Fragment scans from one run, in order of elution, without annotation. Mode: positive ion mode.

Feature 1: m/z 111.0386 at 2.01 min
Big peaks (> 25 %): 87.005, 99.013, 111.041. Mid-size peaks (5–25 %): 88.018.

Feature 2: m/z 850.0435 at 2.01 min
Big peaks (> 25 %): 219.086, 259.917, 271.930, 297.943, 320.921, 590.811, 655.969, 675.992, 807.999, 808.350.

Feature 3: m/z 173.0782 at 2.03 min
Big peaks (> 25 %): 128.016, 148.974, 150.017, 151.075, 156.076, 173.076. Mid-size peaks (5–25 %): 128.067.

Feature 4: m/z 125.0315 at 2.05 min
Big peaks (> 25 %): 83.062, 97.006, 105.937, 107.072, 125.031.

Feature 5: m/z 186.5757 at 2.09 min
Big peaks (> 25 %): 125.986, 153.088, 157.006, 157.055, 168.008, 173.906, 175.065, 185.026. Mid-size peaks (5–25 %): 166.063.

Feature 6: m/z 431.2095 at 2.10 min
Big peaks (> 25 %): 111.079, 190.992, 212.092, 240.128, 243.001, 257.150, 258.151, 275.163, 285.125, 287.124.

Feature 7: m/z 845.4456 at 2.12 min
Big peaks (> 25 %): 297.143. Mid-size peaks (5–25 %): 111.079, 231.065, 231.198, 298.144, 323.054, 526.207, 571.295, 572.292, 588.287.

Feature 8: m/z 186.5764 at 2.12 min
Big peaks (> 25 %): 104.007, 116.960, 157.009, 163.120, 166.064, 167.978, 171.068, 173.005, 174.048, 175.072.

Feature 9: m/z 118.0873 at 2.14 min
Big peaks (> 25 %): 118.088. Mid-size peaks (5–25 %): 118.053. Small peaks (≤ 5 %): 118.388.

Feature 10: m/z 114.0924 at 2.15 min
Big peaks (> 25 %): 92.009, 114.090.

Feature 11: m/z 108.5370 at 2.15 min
Big peaks (> 25 %): 87.003, 97.516, 98.511. Mid-size peaks (5–25 %): 90.948.

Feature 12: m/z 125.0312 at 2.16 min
Big peaks (> 25 %): 90.020, 104.031, 111.037, 125.030. Mid-size peaks (5–25 %): 113.036.

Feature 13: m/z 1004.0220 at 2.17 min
Big peaks (> 25 %): 118.968, 138.904, 173.079, 753.024, 928.150, 943.998, 944.110, 945.012, 945.167, 956.138.

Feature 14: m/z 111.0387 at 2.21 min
Big peaks (> 25 %): 76.983, 79.018, 88.024, 91.028, 99.014, 100.035.

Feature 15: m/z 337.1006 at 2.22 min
Big peaks (> 25 %): 193.094, 257.069, 337.101.

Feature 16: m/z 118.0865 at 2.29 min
Big peaks (> 25 %): 118.084. Mid-size peaks (5–25 %): 97.567.

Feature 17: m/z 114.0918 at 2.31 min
Big peaks (> 25 %): 113.076, 113.781, 114.092.

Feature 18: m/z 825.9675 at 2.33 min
Big peaks (> 25 %): 825.958. Mid-size peaks (5–25 %): 245.891, 250.885, 266.876, 274.895, 315.940, 323.161, 362.686, 695.942, 821.998.

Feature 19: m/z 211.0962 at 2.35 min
Big peaks (> 25 %): 109.066, 132.890, 143.158, 149.057, 149.134, 175.093, 195.058, 195.119, 196.128, 211.098.

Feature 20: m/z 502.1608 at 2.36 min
Big peaks (> 25 %): 153.054, 188.089, 326.052, 342.917, 502.161. Mid-size peaks (5–25 %): 169.043, 229.069, 267.123, 359.068, 381.140.

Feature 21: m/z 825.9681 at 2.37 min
Big peaks (> 25 %): 247.884, 297.124, 369.120, 429.930, 441.177, 501.161, 581.939, 822.028, 823.077, 825.968.

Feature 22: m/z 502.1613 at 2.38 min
Big peaks (> 25 %): 132.989, 229.915, 283.013, 299.854, 349.021, 386.003, 439.909, 441.152, 484.205, 502.161.

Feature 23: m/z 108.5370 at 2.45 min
Big peaks (> 25 %): 87.003, 90.950, 98.013, 100.045.

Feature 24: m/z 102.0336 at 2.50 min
Big peaks (> 25 %): 88.020, 97.038.

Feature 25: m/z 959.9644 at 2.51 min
Big peaks (> 25 %): 250.914, 392.876, 452.012, 544.262, 693.998, 827.915, 877.708, 941.473, 957.985, 959.963.

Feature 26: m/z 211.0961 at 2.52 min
Big peaks (> 25 %): 83.019, 119.086, 133.025, 141.983, 149.061, 152.945, 170.920, 171.076, 195.125. Mid-size peaks (5–25 %): 158.109.

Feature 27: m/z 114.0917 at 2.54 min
Big peaks (> 25 %): 100.549, 101.048, 114.093. Mid-size peaks (5–25 %): 91.556.

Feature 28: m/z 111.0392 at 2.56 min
Big peaks (> 25 %): 87.006, 99.016. Mid-size peaks (5–25 %): 97.028, 100.057.

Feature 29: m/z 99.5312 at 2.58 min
Big peaks (> 25 %): 88.022, 89.023, 97.026.

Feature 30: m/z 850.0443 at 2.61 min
Big peaks (> 25 %): 254.979, 259.949, 319.939, 389.001, 451.957, 465.042, 808.000, 809.002. Mid-size peaks (5–25 %): 348.966, 773.802.

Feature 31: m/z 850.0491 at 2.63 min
Big peaks (> 25 %): 319.930, 807.996, 850.047. Mid-size peaks (5–25 %): 232.927, 244.145, 521.611, 808.179, 808.986, 810.011, 838.398.

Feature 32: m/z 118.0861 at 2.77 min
Big peaks (> 25 %): 118.090. Mid-size peaks (5–25 %): 104.935.

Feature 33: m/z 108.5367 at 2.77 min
Big peaks (> 25 %): 96.008, 98.512. Mid-size peaks (5–25 %): 88.513.

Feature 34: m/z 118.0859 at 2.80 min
Big peaks (> 25 %): 118.088. Mid-size peaks (5–25 %): 99.079.

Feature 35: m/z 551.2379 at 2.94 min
Big peaks (> 25 %): 245.084, 247.105, 279.067, 337.110, 339.934, 352.152, 354.176, 440.964, 452.257, 532.006.

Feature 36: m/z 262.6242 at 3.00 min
Big peaks (> 25 %): 97.099, 125.096, 127.110, 189.117, 193.108, 211.150, 219.130, 227.127, 245.141, 247.189.

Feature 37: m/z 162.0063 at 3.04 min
Big peaks (> 25 %): 105.035, 125.987, 139.986, 162.004. Mid-size peaks (5–25 %): 88.082, 143.070, 144.095.

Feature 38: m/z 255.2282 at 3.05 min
Big peaks (> 25 %): 85.105, 170.053, 176.973, 198.138, 207.076, 240.152.

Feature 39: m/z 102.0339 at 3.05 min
Big peaks (> 25 %): 79.014, 84.961, 88.023, 97.032.

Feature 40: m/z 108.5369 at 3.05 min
Big peaks (> 25 %): 97.514, 98.512. Mid-size peaks (5–25 %): 98.534, 98.615.

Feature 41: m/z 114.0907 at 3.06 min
Big peaks (> 25 %): 79.053.

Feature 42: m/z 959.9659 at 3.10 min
Big peaks (> 25 %): 187.027, 462.832, 467.940, 597.133, 660.130, 694.213, 723.218, 877.231, 905.270, 957.989.

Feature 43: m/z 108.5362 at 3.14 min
Big peaks (> 25 %): 87.005, 97.514, 98.513.

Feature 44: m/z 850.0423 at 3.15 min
Big peaks (> 25 %): 167.036, 184.097, 808.005, 850.049. Mid-size peaks (5–25 %): 148.102, 185.072, 607.065, 685.056, 703.156, 809.008.

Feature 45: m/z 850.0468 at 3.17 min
Big peaks (> 25 %): 431.948, 434.899, 807.997, 809.001, 850.054. Mid-size peaks (5–25 %): 136.076, 216.975, 345.003, 563.976, 808.156.

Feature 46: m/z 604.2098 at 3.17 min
Big peaks (> 25 %): 218.090, 266.084, 274.144, 281.007, 323.144, 441.149, 551.316, 571.061, 573.191, 604.212.

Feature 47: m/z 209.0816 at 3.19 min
Big peaks (> 25 %): 94.868, 151.039, 168.086, 173.110, 175.096, 177.052, 183.041, 191.069, 197.995, 209.083.

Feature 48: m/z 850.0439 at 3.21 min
Big peaks (> 25 %): 165.161, 228.128, 320.925, 321.933, 342.803, 445.174, 543.960, 807.997, 809.009, 850.045.

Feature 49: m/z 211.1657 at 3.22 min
Big peaks (> 25 %): 105.033, 109.106, 133.081, 133.113, 142.097, 149.064, 155.975, 193.017, 195.125, 196.156.

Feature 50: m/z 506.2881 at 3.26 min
Big peaks (> 25 %): 162.023, 269.174, 273.125, 361.895, 375.179, 404.914, 433.305, 451.488, 504.760, 506.282.

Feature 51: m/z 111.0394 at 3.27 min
Big peaks (> 25 %): 99.014, 101.014, 109.033.

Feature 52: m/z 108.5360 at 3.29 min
Big peaks (> 25 %): 86.005, 89.505, 90.948, 97.514, 98.513, 106.523. Mid-size peaks (5–25 %): 98.605.

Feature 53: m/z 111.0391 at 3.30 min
Big peaks (> 25 %): 79.017, 87.003, 88.022, 96.010, 97.031, 99.014, 102.031. Mid-size peaks (5–25 %): 91.123, 96.055, 98.974.

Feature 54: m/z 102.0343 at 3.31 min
Big peaks (> 25 %): 79.015, 88.024, 89.026, 97.029, 100.033.

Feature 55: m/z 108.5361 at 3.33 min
Big peaks (> 25 %): 90.524, 96.012, 98.511. Mid-size peaks (5–25 %): 88.022.

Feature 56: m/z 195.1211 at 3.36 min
Big peaks (> 25 %): 158.976, 170.959, 176.102, 178.041, 185.066, 195.117.

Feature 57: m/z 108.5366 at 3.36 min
Big peaks (> 25 %): 77.348, 97.514, 98.512. Mid-size peaks (5–25 %): 98.013, 98.165, 98.582, 99.208.

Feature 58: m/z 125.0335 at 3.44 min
Big peaks (> 25 %): 125.059, 125.079. Mid-size peaks (5–25 %): 125.028, 125.153.

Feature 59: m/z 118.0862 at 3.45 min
Big peaks (> 25 %): 118.086.

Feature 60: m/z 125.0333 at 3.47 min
Big peaks (> 25 %): 79.071, 81.015.

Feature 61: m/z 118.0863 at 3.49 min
Big peaks (> 25 %): 118.087. Mid-size peaks (5–25 %): 100.998.

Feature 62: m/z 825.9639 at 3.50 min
Big peaks (> 25 %): 218.924, 341.108, 342.218, 377.899, 463.834, 480.067, 657.946, 823.026, 823.979, 825.962.

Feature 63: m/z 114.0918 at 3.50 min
Big peaks (> 25 %): 114.094. Mid-size peaks (5–25 %): 97.063.

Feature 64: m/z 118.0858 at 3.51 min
Big peaks (> 25 %): 118.088. Mid-size peaks (5–25 %): 109.959.

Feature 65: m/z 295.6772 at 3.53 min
Big peaks (> 25 %): 85.030, 93.070, 116.012, 162.024, 163.105, 179.154, 207.151, 210.855, 235.065, 237.106.

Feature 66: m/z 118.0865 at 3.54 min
Big peaks (> 25 %): 118.086. Mid-size peaks (5–25 %): 117.967, 117.999.

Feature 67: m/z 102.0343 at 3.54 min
Big peaks (> 25 %): 88.024, 97.032.

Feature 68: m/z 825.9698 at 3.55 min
Big peaks (> 25 %): 182.061, 299.992, 319.100, 417.170, 503.064, 581.931, 583.009, 619.130, 687.244, 825.975.

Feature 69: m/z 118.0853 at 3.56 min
Big peaks (> 25 %): 118.086. Mid-size peaks (5–25 %): 117.072.

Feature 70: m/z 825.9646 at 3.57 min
Big peaks (> 25 %): 245.898, 255.923, 311.052, 469.906, 508.972, 562.217, 587.116, 693.967, 712.221, 825.960.

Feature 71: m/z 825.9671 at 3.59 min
Big peaks (> 25 %): 225.933, 247.928, 303.099, 341.913, 427.934, 663.772, 729.895, 731.056, 822.017, 825.968.

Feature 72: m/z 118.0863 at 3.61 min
Big peaks (> 25 %): 118.088. Mid-size peaks (5–25 %): 78.040.

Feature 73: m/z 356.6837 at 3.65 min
Big peaks (> 25 %): 86.005, 101.026, 104.105, 151.112, 156.004, 187.114, 212.121, 235.117, 278.105, 332.230.

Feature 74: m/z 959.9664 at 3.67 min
Big peaks (> 25 %): 216.929, 231.099, 327.187, 518.959, 537.890, 597.552, 634.453, 945.974, 958.011, 959.974.

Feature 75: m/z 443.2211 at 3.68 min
Big peaks (> 25 %): 98.986, 117.096, 130.048, 213.116, 226.088, 245.150, 329.117, 329.157, 330.121, 443.225.

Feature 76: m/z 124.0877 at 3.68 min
Big peaks (> 25 %): 100.034. Mid-size peaks (5–25 %): 91.027, 113.036, 124.085.

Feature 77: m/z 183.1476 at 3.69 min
Big peaks (> 25 %): 97.970, 130.988, 134.013, 156.138, 159.964, 161.967, 164.972, 165.125, 177.980, 183.149.

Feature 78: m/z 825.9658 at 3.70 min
Big peaks (> 25 %): 238.056, 317.112, 357.904, 360.139, 363.652, 492.976, 503.171, 568.622, 768.719, 825.966.

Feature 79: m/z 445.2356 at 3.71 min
Big peaks (> 25 %): 114.102, 141.037, 161.093, 167.057, 198.995, 221.127, 266.078, 331.135, 332.140, 445.239.

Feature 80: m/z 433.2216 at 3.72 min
Big peaks (> 25 %): 107.049, 157.074, 165.051, 173.136, 187.108, 221.074, 307.173, 308.163, 311.062, 343.171.

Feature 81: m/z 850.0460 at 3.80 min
Big peaks (> 25 %): 158.963, 299.923, 585.027, 633.097, 774.718, 784.235, 807.999, 808.071, 809.008, 809.130.

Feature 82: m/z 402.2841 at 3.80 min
Big peaks (> 25 %): 402.288. Mid-size peaks (5–25 %): 100.083, 121.103, 145.053, 151.112, 163.148, 177.056, 223.106, 231.123, 400.262.

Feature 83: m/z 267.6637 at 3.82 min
Big peaks (> 25 %): 85.030, 115.106, 121.105, 135.123, 159.093, 162.022, 185.137, 221.157, 226.052, 258.113.

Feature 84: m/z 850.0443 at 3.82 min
Big peaks (> 25 %): 173.993, 175.035, 246.918, 248.922, 338.104, 482.213, 695.978, 733.121, 808.001, 850.047.

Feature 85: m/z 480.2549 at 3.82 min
Big peaks (> 25 %): 97.028, 127.037, 157.047, 221.142, 235.129, 283.167, 283.207, 327.198, 353.224, 367.274.

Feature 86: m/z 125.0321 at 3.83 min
Big peaks (> 25 %): 122.024, 125.033.

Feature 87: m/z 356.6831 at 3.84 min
Big peaks (> 25 %): 184.074, 258.108, 268.095, 356.682. Mid-size peaks (5–25 %): 97.014, 161.093, 161.133, 228.116, 259.161, 305.172.

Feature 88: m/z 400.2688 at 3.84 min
Big peaks (> 25 %): 365.197, 400.267. Mid-size peaks (5–25 %): 152.057, 155.109, 177.114, 197.152, 323.187, 332.977, 333.300, 363.163.

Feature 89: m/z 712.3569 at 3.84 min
Big peaks (> 25 %): 104.107, 173.084, 184.070, 298.939, 320.882, 329.107, 395.181, 607.085, 690.343, 712.353.

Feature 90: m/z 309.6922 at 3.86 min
Big peaks (> 25 %): 99.081, 118.094, 162.025, 221.171, 221.278, 258.177, 300.691, 309.690. Mid-size peaks (5–25 %): 122.030, 266.094.

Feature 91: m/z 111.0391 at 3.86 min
Big peaks (> 25 %): 79.018, 82.943, 88.020, 89.941, 96.012, 97.026, 99.015. Mid-size peaks (5–25 %): 77.996. Small peaks (≤ 5 %): 103.143.

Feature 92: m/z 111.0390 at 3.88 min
Big peaks (> 25 %): 87.092, 87.124, 92.950, 95.103.

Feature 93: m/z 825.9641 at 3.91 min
Big peaks (> 25 %): 140.068, 191.072, 263.900, 318.980, 415.122, 469.933, 497.377, 604.604, 733.751, 825.955.

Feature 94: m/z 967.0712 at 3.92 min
Big peaks (> 25 %): 179.074, 291.938, 384.111, 401.135, 537.305, 559.660, 563.981, 797.141, 856.221, 922.013.

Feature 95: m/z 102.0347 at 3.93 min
Big peaks (> 25 %): 79.016, 97.028.

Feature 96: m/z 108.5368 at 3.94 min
Big peaks (> 25 %): 87.024, 88.024.

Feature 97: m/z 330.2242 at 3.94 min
Big peaks (> 25 %): 91.054, 104.109, 105.000, 135.005, 149.060, 175.114, 196.020, 199.076, 266.902, 269.174.

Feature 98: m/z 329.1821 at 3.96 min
Big peaks (> 25 %): 104.109, 109.102, 149.052, 184.075, 279.130, 295.190, 311.108. Mid-size peaks (5–25 %): 149.020, 233.155, 267.162.

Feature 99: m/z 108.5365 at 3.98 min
Big peaks (> 25 %): 90.944, 98.513, 99.531.

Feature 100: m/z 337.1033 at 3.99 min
Big peaks (> 25 %): 335.157, 337.107. Mid-size peaks (5–25 %): 151.095, 172.115, 207.056, 311.178, 319.186, 335.186.

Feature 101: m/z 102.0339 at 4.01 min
Big peaks (> 25 %): 84.959, 88.023, 89.030, 97.030.

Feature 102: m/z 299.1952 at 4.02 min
Big peaks (> 25 %): 130.048, 131.104, 143.122, 145.043, 147.080, 149.100, 161.131, 164.928, 265.252, 299.191.

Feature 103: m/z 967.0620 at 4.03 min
Big peaks (> 25 %): 161.058, 228.913, 241.142, 351.973, 429.090, 666.233, 680.916, 789.722, 922.004, 923.001.

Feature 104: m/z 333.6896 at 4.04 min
Big peaks (> 25 %): 149.060, 149.096, 150.063, 160.018, 177.127, 282.178. Mid-size peaks (5–25 %): 105.039, 162.025, 194.947, 274.009.

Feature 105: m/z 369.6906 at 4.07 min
Big peaks (> 25 %): 104.107, 162.024, 184.073, 281.172, 369.691. Mid-size peaks (5–25 %): 97.104, 99.081, 145.057, 258.111, 318.178.

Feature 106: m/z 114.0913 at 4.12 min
Big peaks (> 25 %): 114.092. Mid-size peaks (5–25 %): 106.251.

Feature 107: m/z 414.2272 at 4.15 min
Big peaks (> 25 %): 142.938, 160.947, 259.126, 275.199, 275.261, 293.206, 300.137, 301.143, 381.277, 414.228.

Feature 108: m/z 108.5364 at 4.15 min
Big peaks (> 25 %): 97.516, 98.513. Small peaks (≤ 5 %): 87.001.

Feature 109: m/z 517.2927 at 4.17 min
Big peaks (> 25 %): 271.203, 272.212, 369.693, 517.291. Mid-size peaks (5–25 %): 99.080, 127.111, 303.253, 404.986, 499.237, 501.269.

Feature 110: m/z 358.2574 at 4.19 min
Big peaks (> 25 %): 137.131, 138.135, 155.144, 358.258. Mid-size peaks (5–25 %): 95.084, 97.098, 125.102, 268.099, 281.214, 323.212.

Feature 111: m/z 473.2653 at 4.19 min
Big peaks (> 25 %): 359.166, 361.165, 471.254, 473.271. Mid-size peaks (5–25 %): 80.057, 157.084, 238.118, 257.156, 298.107, 360.165.

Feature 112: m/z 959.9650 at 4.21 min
Big peaks (> 25 %): 205.042, 247.093, 334.157, 335.194, 404.903, 670.972, 757.450, 847.941, 856.082, 959.971.

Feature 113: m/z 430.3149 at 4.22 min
Big peaks (> 25 %): 430.316. Mid-size peaks (5–25 %): 121.101, 153.086, 189.110, 195.100, 247.074, 279.124, 371.868, 411.252, 428.214.

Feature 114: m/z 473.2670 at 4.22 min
Big peaks (> 25 %): 164.921, 179.064, 252.971, 277.217, 283.150, 370.864, 377.096, 413.294, 471.253, 473.271.

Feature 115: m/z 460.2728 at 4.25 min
Big peaks (> 25 %): 108.047, 139.080, 163.156, 193.167, 248.038, 303.235, 307.106, 328.112, 443.191, 460.272.

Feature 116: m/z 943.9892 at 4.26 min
Big peaks (> 25 %): 266.185, 360.917, 367.099, 459.222, 558.975, 705.247, 917.776, 943.991. Mid-size peaks (5–25 %): 339.125, 415.163.

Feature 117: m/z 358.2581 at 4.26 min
Big peaks (> 25 %): 95.084, 119.084, 137.096, 137.132, 155.141, 197.132, 300.123, 340.162, 356.294, 358.259.

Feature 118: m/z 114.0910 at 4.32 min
Big peaks (> 25 %): 114.092. Mid-size peaks (5–25 %): 88.276.

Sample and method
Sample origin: Homo sapiens
MS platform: maXis
Material: skin swab, Armpit
Clinical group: healthy
Method: C18 positive ESI, maXis Q-TOF
Time: week 1.5
Treatment: no beauty products
Title: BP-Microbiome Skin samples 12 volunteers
